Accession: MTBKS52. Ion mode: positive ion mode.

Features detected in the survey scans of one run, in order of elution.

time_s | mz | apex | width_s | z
847 | 144.984 | 1.9e1 | 7 | -
847 | 548.510 | 1.4e1 | 4 | -
848 | 526.425 | 1.5e1 | 4 | -
848 | 609.622 | 1.1e1 | 4 | -
848 | 566.553 | 1.7e1 | 6 | -
848 | 540.529 | 1.2e1 | 3 | -
848 | 158.954 | 1.1e1 | 7 | -
849 | 113.015 | 4.0e1 | 45 | -
849 | 138.975 | 2.2e1 | 13 | -
849 | 101.008 | 1.4e1 | 10 | -
849 | 141.980 | 4.9e1 | 4 | -
849 | 494.462 | 1.4e1 | 4 | -
849 | 438.406 | 1.2e1 | 5 | -
850 | 117.958 | 1.5e1 | 6 | -
850 | 574.525 | 1.4e1 | 7 | -
851 | 622.618 | 1.4e1 | 9 | -
851 | 224.990 | 1.3e1 | 3 | -
851 | 524.502 | 1.3e1 | 3 | -
851 | 141.960 | 3.0e1 | 4 | -
851 | 480.462 | 1.7e1 | 3 | -
851 | 506.463 | 1.5e1 | 4 | -
851 | 183.960 | 1.5e1 | 5 | -
851 | 566.559 | 1.4e1 | 5 | -
851 | 101.503 | 1.3e1 | 7 | -
851 | 490.436 | 1.2e1 | 2 | -
851 | 562.519 | 1.2e1 | 5 | -
852 | 158.960 | 1.2e1 | 3 | -
852 | 574.537 | 1.1e1 | 4 | -
852 | 480.446 | 2.0e1 | 7 | -
852 | 550.523 | 1.6e1 | 10 | -
852 | 564.540 | 1.5e1 | 4 | -
853 | 608.611 | 1.6e1 | 6 | -
853 | 522.511 | 1.5e1 | 4 | -
853 | 554.563 | 1.4e1 | 5 | -
853 | 186.980 | 4.5e1 | 16 | -
853 | 112.517 | 3.8e1 | 56 | -
853 | 478.441 | 2.2e1 | 7 | -
853 | 534.497 | 1.7e1 | 3 | -
853 | 582.593 | 1.2e1 | 5 | -
854 | 284.907 | 2.0e1 | 5 | -
854 | 454.443 | 1.7e1 | 7 | -
854 | 113.962 | 1.6e1 | 6 | -
854 | 117.962 | 1.4e1 | 6 | -
854 | 663.464 | 1.3e1 | 9 | -
855 | 575.419 | 1.5e1 | 6 | -
855 | 553.553 | 1.1e1 | 4 | -
855 | 243.891 | 4.7e1 | 7 | -
855 | 115.962 | 2.6e1 | 5 | -
855 | 399.297 | 2.4e1 | 4 | -
855 | 146.976 | 1.2e1 | 5 | -
856 | 154.964 | 1.8e1 | 5 | -
856 | 355.277 | 1.6e1 | 5 | -
856 | 591.575 | 1.3e1 | 6 | -
856 | 634.614 | 1.2e1 | 3 | -
856 | 115.967 | 3.4e1 | 13 | -
856 | 560.500 | 1.6e1 | 7 | -
857 | 588.549 | 1.4e1 | 5 | -
857 | 140.997 | 5.3e1 | 10 | -
857 | 186.973 | 4.1e1 | 9 | -
857 | 522.496 | 2.1e1 | 5 | -
857 | 646.613 | 1.8e1 | 9 | -
857 | 117.956 | 1.3e1 | 5 | -
857 | 128.954 | 1.1e1 | 4 | -
857 | 577.565 | 1.1e1 | 3 | -
858 | 110.017 | 2.3e1 | 9 | -
858 | 182.964 | 7.1e1 | 5 | -
858 | 552.546 | 2.6e1 | 3 | -
858 | 284.911 | 2.2e1 | 5 | -
858 | 137.964 | 1.8e1 | 15 | -
858 | 546.505 | 1.2e1 | 5 | -
859 | 487.366 | 3.0e1 | 6 | -
859 | 602.566 | 1.2e1 | 5 | -
860 | 504.448 | 1.7e1 | 6 | -
860 | 619.430 | 1.2e1 | 4 | -
860 | 138.975 | 2.4e1 | 3 | -
860 | 144.987 | 2.1e1 | 6 | -
860 | 154.968 | 1.5e1 | 4 | -
860 | 630.583 | 1.2e1 | 4 | -
861 | 480.456 | 2.5e1 | 9 | 1
861 | 464.425 | 1.4e1 | 7 | -
861 | 101.012 | 1.1e1 | 6 | -
861 | 113.965 | 2.0e1 | 7 | -
861 | 548.519 | 1.9e1 | 4 | -
861 | 650.652 | 1.4e1 | 5 | -
861 | 644.626 | 1.4e1 | 5 | -
861 | 621.646 | 1.1e1 | 4 | -
861 | 555.565 | 1.1e1 | 8 | -
862 | 540.549 | 1.6e1 | 5 | -
863 | 606.596 | 2.1e1 | 6 | -
863 | 520.473 | 2.0e1 | 4 | -
863 | 165.992 | 1.8e1 | 4 | -
863 | 564.539 | 1.8e1 | 6 | -
863 | 576.533 | 1.7e1 | 4 | -
863 | 567.563 | 1.1e1 | 5 | -
863 | 468.457 | 2.7e1 | 12 | -
863 | 620.622 | 1.8e1 | 3 | -
864 | 140.993 | 4.7e1 | 8 | -
864 | 487.353 | 3.2e1 | 5 | -
864 | 524.499 | 2.4e1 | 4 | -
864 | 546.494 | 1.1e1 | 4 | -
864 | 243.883 | 5.0e1 | 4 | -
864 | 183.967 | 1.2e1 | 3 | -
865 | 594.590 | 2.4e1 | 3 | -
865 | 534.500 | 2.1e1 | 3 | -
865 | 582.601 | 1.9e1 | 12 | -
865 | 553.562 | 1.2e1 | 4 | -
865 | 144.983 | 2.6e1 | 5 | -
865 | 454.445 | 2.1e1 | 5 | -
865 | 178.995 | 1.1e1 | 5 | -
866 | 399.312 | 3.2e1 | 5 | -
866 | 570.464 | 1.4e1 | 4 | -
866 | 114.015 | 1.3e1 | 9 | -
866 | 565.545 | 1.3e1 | 7 | -
866 | 622.623 | 1.9e1 | 7 | -
866 | 636.638 | 1.8e1 | 6 | -
866 | 534.485 | 1.7e1 | 4 | -
866 | 224.995 | 1.1e1 | 5 | -
866 | 635.619 | 1.1e1 | 11 | -
867 | 241.884 | 2.2e1 | 3 | -
867 | 484.490 | 1.4e1 | 4 | -
867 | 156.996 | 1.3e1 | 5 | -
867 | 138.975 | 1.5e1 | 2 | -
867 | 456.445 | 1.3e1 | 3 | -
867 | 530.476 | 1.3e1 | 3 | -
867 | 605.577 | 1.1e1 | 4 | -
867 | 140.959 | 1.1e1 | 7 | -
868 | 588.534 | 1.5e1 | 4 | -
868 | 101.008 | 1.3e1 | 4 | -
868 | 291.889 | 1.2e1 | 3 | -
868 | 518.473 | 1.7e1 | 5 | -
868 | 642.604 | 1.7e1 | 4 | -
869 | 140.998 | 4.3e1 | 3 | -
869 | 610.624 | 2.0e1 | 6 | -
869 | 632.618 | 1.6e1 | 4 | -
869 | 355.281 | 2.6e1 | 5 | -
869 | 476.429 | 1.5e1 | 7 | -
870 | 367.188 | 1.7e1 | 5 | -
870 | 117.963 | 1.4e1 | 3 | -
870 | 243.884 | 5.0e1 | 4 | -
870 | 494.470 | 2.8e1 | 5 | -
870 | 520.493 | 2.6e1 | 3 | -
870 | 518.465 | 2.3e1 | 5 | -
870 | 596.607 | 1.6e1 | 5 | -
870 | 574.535 | 1.6e1 | 7 | -
871 | 508.488 | 3.2e1 | 5 | -
871 | 447.254 | 3.2e1 | 3 | -
871 | 158.967 | 1.9e1 | 5 | -
871 | 492.454 | 3.1e1 | 6 | -
871 | 554.575 | 2.4e1 | 7 | -
871 | 506.459 | 2.2e1 | 4 | -
871 | 110.019 | 1.6e1 | 6 | -
871 | 635.619 | 1.1e1 | 11 | -
872 | 504.458 | 2.9e1 | 9 | -
872 | 566.556 | 2.5e1 | 4 | -
872 | 606.587 | 2.5e1 | 4 | -
872 | 245.879 | 2.2e1 | 7 | -
872 | 142.992 | 2.0e1 | 3 | -
872 | 481.453 | 1.6e1 | 4 | -
872 | 113.966 | 1.5e1 | 8 | -
872 | 440.435 | 1.4e1 | 4 | -
872 | 564.556 | 2.9e1 | 5 | -
872 | 550.535 | 2.7e1 | 9 | -
872 | 464.426 | 1.7e1 | 4 | -
872 | 443.324 | 1.3e1 | 3 | -
873 | 520.481 | 2.6e1 | 3 | -
873 | 165.983 | 1.5e1 | 4 | -
873 | 660.627 | 1.2e1 | 4 | 1
873 | 496.477 | 2.9e1 | 6 | -
874 | 112.515 | 3.2e1 | 6 | -
874 | 562.529 | 2.3e1 | 4 | -
874 | 468.448 | 2.0e1 | 5 | -
874 | 125.968 | 1.5e1 | 4 | -
874 | 224.992 | 1.4e1 | 8 | -
874 | 650.667 | 1.4e1 | 3 | -
874 | 158.963 | 1.3e1 | 4 | -
874 | 548.517 | 2.4e1 | 6 | -
874 | 608.609 | 2.3e1 | 5 | -
874 | 690.690 | 1.1e1 | 6 | -
875 | 183.964 | 1.3e1 | 10 | -
875 | 552.550 | 3.2e1 | 9 | -
875 | 660.639 | 1.8e1 | 7 | -
876 | 622.619 | 2.5e1 | 4 | -
876 | 518.471 | 2.3e1 | 4 | 1
876 | 616.589 | 1.6e1 | 6 | -
876 | 456.451 | 1.6e1 | 4 | -
876 | 493.460 | 1.5e1 | 4 | -
876 | 544.477 | 1.4e1 | 4 | -
876 | 223.989 | 5.7e1 | 32 | -
876 | 521.487 | 1.6e1 | 4 | -
877 | 447.251 | 4.7e1 | 5 | -
877 | 505.262 | 4.4e1 | 6 | -
877 | 534.499 | 2.9e1 | 6 | 1
877 | 617.583 | 1.4e1 | 9 | -
877 | 100.955 | 1.5e1 | 3 | -
877 | 466.264 | 1.2e1 | 6 | -
878 | 256.262 | 3.5e1 | 4 | -
878 | 494.471 | 3.2e1 | 4 | -
878 | 606.595 | 3.0e1 | 4 | 1
878 | 142.994 | 2.1e1 | 10 | -
878 | 101.008 | 1.8e1 | 7 | -
879 | 649.634 | 1.2e1 | 6 | -
879 | 465.261 | 6.6e1 | 18 | -
879 | 243.886 | 5.1e1 | 3 | -
879 | 592.576 | 3.2e1 | 7 | 1
879 | 311.260 | 3.0e1 | 4 | -
879 | 478.434 | 2.6e1 | 5 | -
879 | 512.519 | 1.9e1 | 5 | -
879 | 137.965 | 1.9e1 | 15 | -
879 | 638.638 | 1.2e1 | 4 | -
879 | 178.991 | 1.1e1 | 6 | -
880 | 504.467 | 2.1e1 | 4 | -
880 | 631.585 | 1.2e1 | 6 | -
880 | 493.469 | 1.1e1 | 4 | -
880 | 637.305 | 5.2e1 | 6 | -
880 | 443.327 | 1.7e1 | 5 | -
880 | 672.625 | 1.3e1 | 3 | -
881 | 223.987 | 5.0e1 | 10 | 1
881 | 550.532 | 3.5e1 | 4 | -
881 | 534.509 | 3.2e1 | 7 | -
881 | 110.019 | 1.9e1 | 8 | -
881 | 519.467 | 1.8e1 | 4 | -
881 | 447.247 | 6.0e1 | 5 | -
881 | 506.476 | 3.7e1 | 10 | -
881 | 579.554 | 2.0e1 | 4 | -
882 | 522.501 | 3.6e1 | 6 | -
882 | 284.914 | 2.6e1 | 9 | -
882 | 466.272 | 1.7e1 | 6 | -
882 | 591.563 | 1.7e1 | 3 | -
882 | 566.562 | 3.2e1 | 4 | -
882 | 554.560 | 3.1e1 | 5 | -
882 | 466.435 | 3.0e1 | 8 | -
882 | 636.644 | 2.9e1 | 12 | -
882 | 245.879 | 2.1e1 | 9 | -
883 | 578.553 | 3.6e1 | 6 | -
883 | 145.956 | 3.4e1 | 18 | -
883 | 582.587 | 2.0e1 | 3 | -
883 | 146.981 | 1.3e1 | 4 | -
883 | 637.633 | 1.6e1 | 8 | -
883 | 440.411 | 1.2e1 | 7 | -
884 | 143.960 | 7.1e1 | 3 | -
884 | 608.614 | 3.8e1 | 4 | -
884 | 564.549 | 3.4e1 | 10 | -
884 | 622.625 | 2.6e1 | 10 | -
884 | 498.489 | 2.4e1 | 6 | -
884 | 535.511 | 2.0e1 | 5 | -
884 | 572.527 | 1.8e1 | 4 | -
884 | 662.672 | 1.7e1 | 4 | -
884 | 678.676 | 1.4e1 | 8 | -
884 | 548.511 | 3.5e1 | 8 | -
884 | 594.600 | 3.2e1 | 8 | -
885 | 482.466 | 4.2e1 | 19 | -
885 | 480.456 | 3.8e1 | 9 | -
885 | 562.529 | 2.9e1 | 10 | -
885 | 574.538 | 2.4e1 | 4 | -
885 | 144.981 | 2.2e1 | 7 | -
885 | 609.603 | 1.8e1 | 9 | -
885 | 690.694 | 1.8e1 | 6 | -
885 | 476.418 | 1.5e1 | 3 | -
885 | 632.604 | 3.0e1 | 4 | -
885 | 158.963 | 1.6e1 | 4 | -
885 | 547.505 | 1.2e1 | 3 | -
886 | 592.565 | 3.1e1 | 5 | -
886 | 544.492 | 2.6e1 | 6 | -
886 | 682.606 | 1.3e1 | 3 | -
886 | 634.640 | 2.7e1 | 2 | -
886 | 553.553 | 1.9e1 | 5 | -
886 | 569.564 | 1.5e1 | 3 | -
887 | 496.492 | 4.6e1 | 5 | -
887 | 536.510 | 3.7e1 | 7 | -
887 | 568.575 | 3.0e1 | 6 | -
887 | 507.479 | 2.2e1 | 5 | -
887 | 572.515 | 1.9e1 | 5 | -
887 | 653.658 | 1.2e1 | 5 | -
887 | 537.527 | 2.1e1 | 4 | -
887 | 567.573 | 1.9e1 | 4 | -
887 | 570.582 | 1.8e1 | 4 | -
887 | 638.647 | 1.7e1 | 6 | -
887 | 438.406 | 1.3e1 | 4 | -
888 | 606.593 | 3.9e1 | 7 | -
888 | 509.489 | 2.0e1 | 12 | -
888 | 621.618 | 1.6e1 | 3 | -
888 | 313.910 | 1.4e1 | 3 | -
888 | 506.463 | 4.4e1 | 5 | -
888 | 582.602 | 3.1e1 | 5 | -
888 | 498.499 | 2.6e1 | 8 | -
888 | 138.976 | 2.3e1 | 3 | -
888 | 525.509 | 2.0e1 | 5 | -
888 | 704.710 | 1.2e1 | 6 | -
889 | 590.561 | 3.4e1 | 8 | -
889 | 443.326 | 1.5e1 | 3 | -
889 | 183.961 | 1.5e1 | 9 | -
889 | 691.686 | 1.2e1 | 4 | -
889 | 522.507 | 4.6e1 | 4 | -
889 | 620.612 | 3.8e1 | 14 | -
889 | 586.535 | 2.4e1 | 6 | -
890 | 465.264 | 5.0e1 | 14 | -
890 | 494.465 | 4.0e1 | 4 | -
890 | 548.509 | 3.6e1 | 3 | 1
890 | 482.474 | 3.5e1 | 11 | -
890 | 660.638 | 2.1e1 | 5 | -
890 | 600.536 | 1.9e1 | 6 | -
890 | 256.908 | 1.6e1 | 4 | -
890 | 500.524 | 1.4e1 | 4 | -
890 | 492.454 | 3.7e1 | 10 | 1
891 | 141.985 | 5.5e1 | 7 | -
891 | 454.440 | 2.5e1 | 8 | -
891 | 533.490 | 2.0e1 | 3 | -
891 | 113.968 | 2.0e1 | 4 | -
891 | 531.462 | 1.4e1 | 2 | -
891 | 114.011 | 1.2e1 | 11 | -
891 | 527.245 | 1.5e1 | 3 | -
891 | 527.550 | 1.3e1 | 6 | -
891 | 667.600 | 1.1e1 | 3 | -
892 | 578.565 | 3.9e1 | 11 | -
892 | 282.278 | 3.8e1 | 4 | -
892 | 546.509 | 3.5e1 | 5 | -
892 | 618.592 | 3.3e1 | 12 | -
892 | 568.562 | 3.0e1 | 4 | -
892 | 535.508 | 2.9e1 | 10 | -
892 | 478.438 | 2.4e1 | 10 | -
892 | 551.541 | 2.3e1 | 10 | -
892 | 614.551 | 2.0e1 | 9 | -
892 | 556.576 | 1.9e1 | 4 | -
892 | 539.542 | 1.7e1 | 9 | -
892 | 485.503 | 1.5e1 | 5 | -
892 | 282.275 | 3.1e1 | 4 | -
892 | 635.620 | 1.9e1 | 4 | -
892 | 519.472 | 1.8e1 | 7 | -
893 | 508.491 | 6.5e1 | 2 | -
893 | 447.249 | 5.6e1 | 5 | -
893 | 660.627 | 2.8e1 | 4 | -
893 | 311.260 | 2.3e1 | 12 | -
893 | 464.418 | 1.7e1 | 2 | -
893 | 479.431 | 1.2e1 | 6 | -
893 | 536.519 | 5.6e1 | 10 | -
893 | 112.515 | 4.8e1 | 5 | -
893 | 592.584 | 4.5e1 | 6 | -
893 | 602.572 | 2.8e1 | 3 | -
893 | 622.613 | 2.6e1 | 5 | -
893 | 456.452 | 1.7e1 | 7 | -
893 | 286.904 | 1.6e1 | 5 | -
893 | 113.961 | 1.1e1 | 5 | -
894 | 562.532 | 5.1e1 | 8 | -
894 | 100.009 | 2.4e1 | 7 | -
894 | 595.599 | 2.0e1 | 5 | -
894 | 589.546 | 1.8e1 | 3 | -
894 | 633.606 | 1.8e1 | 3 | -
894 | 538.532 | 4.8e1 | 17 | -
894 | 506.477 | 4.5e1 | 4 | 1
894 | 636.646 | 3.3e1 | 5 | -
894 | 440.427 | 1.4e1 | 3 | -
894 | 125.968 | 1.3e1 | 5 | -
894 | 528.446 | 1.1e1 | 3 | -
895 | 630.598 | 2.2e1 | 5 | -
895 | 560.508 | 3.3e1 | 5 | -
895 | 470.473 | 3.0e1 | 10 | -
895 | 674.659 | 2.4e1 | 4 | -
895 | 649.628 | 1.9e1 | 6 | -
895 | 677.685 | 1.2e1 | 4 | -
896 | 510.507 | 5.3e1 | 5 | 1
896 | 608.603 | 4.3e1 | 3 | -
896 | 672.639 | 2.2e1 | 13 | -
896 | 513.522 | 2.2e1 | 3 | -
896 | 154.965 | 1.1e1 | 4 | -
896 | 438.403 | 1.1e1 | 6 | -
897 | 223.986 | 6.4e1 | 6 | -
897 | 604.574 | 3.9e1 | 14 | -
897 | 572.527 | 2.6e1 | 4 | -
897 | 502.426 | 1.4e1 | 3 | -
897 | 270.098 | 1.4e1 | 5 | -
897 | 706.686 | 1.2e1 | 5 | -
897 | 578.560 | 5.1e1 | 10 | -
897 | 634.634 | 4.3e1 | 3 | -
897 | 546.501 | 4.3e1 | 7 | -
897 | 518.467 | 3.5e1 | 5 | -
897 | 498.500 | 3.3e1 | 3 | -
897 | 478.440 | 2.3e1 | 3 | -
898 | 534.500 | 6.6e1 | 21 | -
898 | 524.518 | 5.4e1 | 14 | -
898 | 507.264 | 3.1e1 | 6 | -
898 | 507.470 | 2.2e1 | 11 | -
898 | 676.671 | 2.1e1 | 7 | 1
898 | 525.510 | 2.0e1 | 5 | -
898 | 646.628 | 3.7e1 | 5 | -
898 | 101.007 | 2.1e1 | 8 | -
899 | 243.885 | 7.2e1 | 16 | -
899 | 186.979 | 4.9e1 | 19 | -
899 | 480.459 | 3.8e1 | 11 | -
899 | 638.657 | 2.9e1 | 9 | -
899 | 628.573 | 2.2e1 | 4 | -
899 | 641.595 | 1.8e1 | 5 | -
899 | 311.254 | 1.7e1 | 6 | -
899 | 631.606 | 1.5e1 | 5 | -
899 | 545.476 | 1.5e1 | 5 | -
899 | 536.512 | 6.1e1 | 8 | 1
899 | 632.609 | 3.7e1 | 7 | -
899 | 492.452 | 3.6e1 | 6 | -
899 | 572.512 | 2.8e1 | 2 | -
899 | 718.721 | 1.3e1 | 5 | -
900 | 538.534 | 5.3e1 | 5 | -
